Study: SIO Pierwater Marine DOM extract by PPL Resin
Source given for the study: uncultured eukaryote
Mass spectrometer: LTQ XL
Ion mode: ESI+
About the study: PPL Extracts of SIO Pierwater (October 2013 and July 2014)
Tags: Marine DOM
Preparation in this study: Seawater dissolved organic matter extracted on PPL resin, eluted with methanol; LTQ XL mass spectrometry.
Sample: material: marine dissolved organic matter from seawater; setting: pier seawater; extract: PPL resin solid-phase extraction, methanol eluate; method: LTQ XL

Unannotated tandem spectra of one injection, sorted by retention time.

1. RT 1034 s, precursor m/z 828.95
[754.550, 15]|[755.538, 18]|[766.546, 12]|[768.443, 21]|[769.542, 17]
[778.405, 11]|[784.527, 26]|[785.522, 17]|[792.498, 12]|[793.470, 12]
[796.505, 100]|[797.537, 59]|[810.483, 71]|[811.457, 42]

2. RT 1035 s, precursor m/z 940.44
[811.508, 10]|[812.546, 15]|[865.587, 13]|[877.576, 10]|[879.499, 14]
[880.551, 13]|[895.583, 20]|[896.570, 21]|[903.725, 21]|[904.711, 11]
[907.521, 100]|[908.524, 79]|[921.533, 58]|[922.556, 40]

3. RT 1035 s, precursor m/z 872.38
[784.560, 12]|[797.671, 26]|[798.612, 13]|[810.774, 17]|[811.745, 16]
[812.647, 18]|[827.682, 22]|[828.487, 19]|[839.580, 100]|[840.566, 91]
[841.692, 18]|[842.675, 16]|[853.668, 50]|[854.509, 64]

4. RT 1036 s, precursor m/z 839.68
[711.479, 15]|[763.540, 7]|[765.512, 11]|[777.655, 9]|[779.476, 13]
[780.490, 8]|[789.345, 10]|[795.482, 29]|[796.464, 7]|[803.508, 17]
[807.466, 100]|[808.455, 27]|[821.482, 76]|[822.493, 19]

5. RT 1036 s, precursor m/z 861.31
[786.530, 9]|[787.506, 10]|[798.490, 8]|[799.601, 13]|[801.555, 19]
[816.557, 11]|[817.578, 21]|[824.523, 8]|[828.509, 60]|[829.519, 100]
[830.541, 8]|[842.486, 41]|[843.573, 66]|[844.707, 9]

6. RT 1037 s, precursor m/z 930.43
[802.591, 12]|[855.482, 11]|[868.478, 11]|[869.532, 18]|[870.487, 14]
[885.547, 25]|[886.538, 26]|[893.607, 15]|[894.566, 15]|[897.552, 100]
[898.518, 85]|[899.553, 12]|[911.603, 64]|[912.545, 51]

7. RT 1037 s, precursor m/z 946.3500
[817.517, 19]|[818.465, 8]|[871.522, 11]|[872.503, 14]|[885.600, 16]
[886.547, 8]|[901.522, 35]|[902.558, 14]|[909.422, 20]|[913.516, 100]
[914.473, 63]|[915.578, 9]|[927.566, 64]|[928.511, 32]

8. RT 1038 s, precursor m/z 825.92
[697.483, 17]|[737.452, 7]|[751.434, 14]|[761.490, 8]|[763.475, 9]
[765.478, 18]|[766.515, 7]|[781.486, 27]|[782.465, 12]|[789.461, 18]
[793.439, 100]|[794.443, 33]|[807.457, 56]|[808.463, 31]

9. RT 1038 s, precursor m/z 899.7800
[771.436, 17]|[809.447, 9]|[825.634, 20]|[837.628, 13]|[838.676, 11]
[839.612, 19]|[849.410, 9]|[855.451, 30]|[863.496, 23]|[867.458, 100]
[868.469, 26]|[869.613, 9]|[881.472, 69]|[882.658, 21]

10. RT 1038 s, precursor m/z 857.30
[781.167, 13]|[782.457, 14]|[783.473, 15]|[795.504, 13]|[796.535, 24]
[797.644, 14]|[812.630, 15]|[813.593, 22]|[820.616, 11]|[821.587, 15]
[824.518, 95]|[825.480, 100]|[838.489, 57]|[839.507, 61]

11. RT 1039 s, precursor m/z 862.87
[734.462, 12]|[787.747, 11]|[788.500, 10]|[789.469, 15]|[800.526, 13]
[802.454, 16]|[803.565, 15]|[818.370, 31]|[819.595, 17]|[826.498, 14]
[830.491, 100]|[831.495, 47]|[844.494, 60]|[845.408, 39]

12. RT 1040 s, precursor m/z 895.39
[767.567, 13]|[819.566, 10]|[821.599, 12]|[833.497, 16]|[835.558, 16]
[851.550, 36]|[859.544, 16]|[862.492, 45]|[863.491, 100]|[864.622, 9]
[865.479, 11]|[876.723, 47]|[877.567, 44]|[878.547, 9]
